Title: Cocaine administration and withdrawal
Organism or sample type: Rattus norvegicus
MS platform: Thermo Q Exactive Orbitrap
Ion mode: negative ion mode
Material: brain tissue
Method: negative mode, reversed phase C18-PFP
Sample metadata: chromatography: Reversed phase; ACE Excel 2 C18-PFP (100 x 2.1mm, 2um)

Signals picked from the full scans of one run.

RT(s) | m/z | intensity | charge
326 | 703.3 | 2.2e4 | -
326 | 309.3 | 2.1e4 | -
326 | 323.3 | 2.0e4 | -
326 | 867.2 | 2.0e4 | -
326 | 343.6 | 1.9e4 | -
326 | 843.2 | 1.8e4 | -
326 | 416.2 | 1.7e4 | -
326 | 973.7 | 1.7e4 | -
326 | 898.3 | 1.7e4 | -
326 | 232.3 | 1.6e4 | -
326 | 738.5 | 1.3e4 | -
326 | 482.5 | 1.2e4 | -
326 | 960.4 | 1.2e4 | -
326 | 795.8 | 1.2e4 | -
326 | 183.1 | 9.6e3 | -
326 | 754.4 | 8.0e3 | -
327 | 701.3 | 3.1e4 | -
327 | 392.2 | 2.5e4 | -
327 | 766.7 | 2.3e4 | -
327 | 423.2 | 1.9e4 | -
327 | 864.5 | 1.9e4 | -
327 | 818.0 | 1.6e4 | -
327 | 663.1 | 1.5e4 | -
327 | 316.3 | 1.4e4 | -
327 | 167.1 | 1.4e4 | -
327 | 506.5 | 1.3e4 | -
327 | 261.4 | 1.3e4 | -
327 | 324.3 | 1.2e4 | -
327 | 666.4 | 8.6e3 | -
327 | 831.2 | 3.6e4 | -
327 | 816.4 | 2.2e4 | -
327 | 630.0 | 1.3e4 | -
327 | 909.5 | 9.8e3 | -
327 | 347.3 | 3.1e4 | -
327 | 439.4 | 2.6e4 | -
327 | 396.2 | 2.6e4 | -
327 | 538.8 | 2.5e4 | -
327 | 911.2 | 2.3e4 | -
327 | 460.5 | 2.1e4 | -
327 | 900.7 | 2.0e4 | -
328 | 409.3 | 3.5e4 | -
328 | 651.4 | 3.0e4 | -
328 | 720.6 | 2.9e4 | -
328 | 380.3 | 2.8e4 | -
328 | 354.4 | 2.7e4 | -
328 | 397.3 | 2.4e4 | -
328 | 287.3 | 2.3e4 | -
328 | 391.2 | 2.0e4 | -
328 | 187.1 | 1.7e4 | -
328 | 372.4 | 1.6e4 | -
328 | 814.5 | 1.5e4 | -
328 | 394.6 | 1.5e4 | -
328 | 245.4 | 1.2e4 | -
328 | 644.3 | 8.0e3 | -
328 | 566.7 | 6.3e3 | -
328 | 726.7 | 3.1e4 | -
328 | 892.5 | 3.0e4 | -
328 | 868.2 | 3.0e4 | -
328 | 799.0 | 2.9e4 | -
328 | 871.3 | 2.6e4 | -
328 | 433.5 | 2.5e4 | -
328 | 778.6 | 2.5e4 | -
328 | 954.1 | 2.0e4 | -
328 | 757.1 | 1.8e4 | -
328 | 635.6 | 1.8e4 | -
328 | 950.8 | 1.6e4 | -
328 | 394.3 | 1.4e4 | -
328 | 141.1 | 9.8e3 | -
328 | 769.6 | 9.8e3 | -
328 | 158.1 | 9.3e3 | -
329 | 812.7 | 3.0e4 | -
329 | 335.2 | 2.8e4 | -
329 | 686.4 | 2.7e4 | -
329 | 669.1 | 2.2e4 | 1
329 | 426.4 | 2.0e4 | -
329 | 974.8 | 1.9e4 | -
329 | 767.4 | 1.9e4 | -
329 | 669.7 | 1.8e4 | -
329 | 121.1 | 1.7e4 | -
329 | 853.5 | 1.6e4 | -
329 | 137.1 | 1.6e4 | -
329 | 676.9 | 1.6e4 | -
329 | 943.2 | 1.5e4 | -
329 | 804.8 | 1.5e4 | -
329 | 246.2 | 1.2e4 | -
329 | 371.2 | 1.2e4 | -
329 | 449.4 | 1.2e4 | -
329 | 556.5 | 8.6e3 | -
329 | 152.1 | 8.4e3 | -
329 | 483.5 | 6.2e3 | -
329 | 886.4 | 2.9e4 | -
329 | 633.8 | 2.4e4 | -
329 | 972.0 | 2.1e4 | -
329 | 227.0 | 2.0e4 | -
329 | 241.2 | 2.0e4 | -
329 | 129.1 | 2.0e4 | -
329 | 185.1 | 1.9e4 | -
329 | 519.4 | 1.9e4 | 1
329 | 441.5 | 1.7e4 | -
329 | 931.0 | 1.0e4 | -
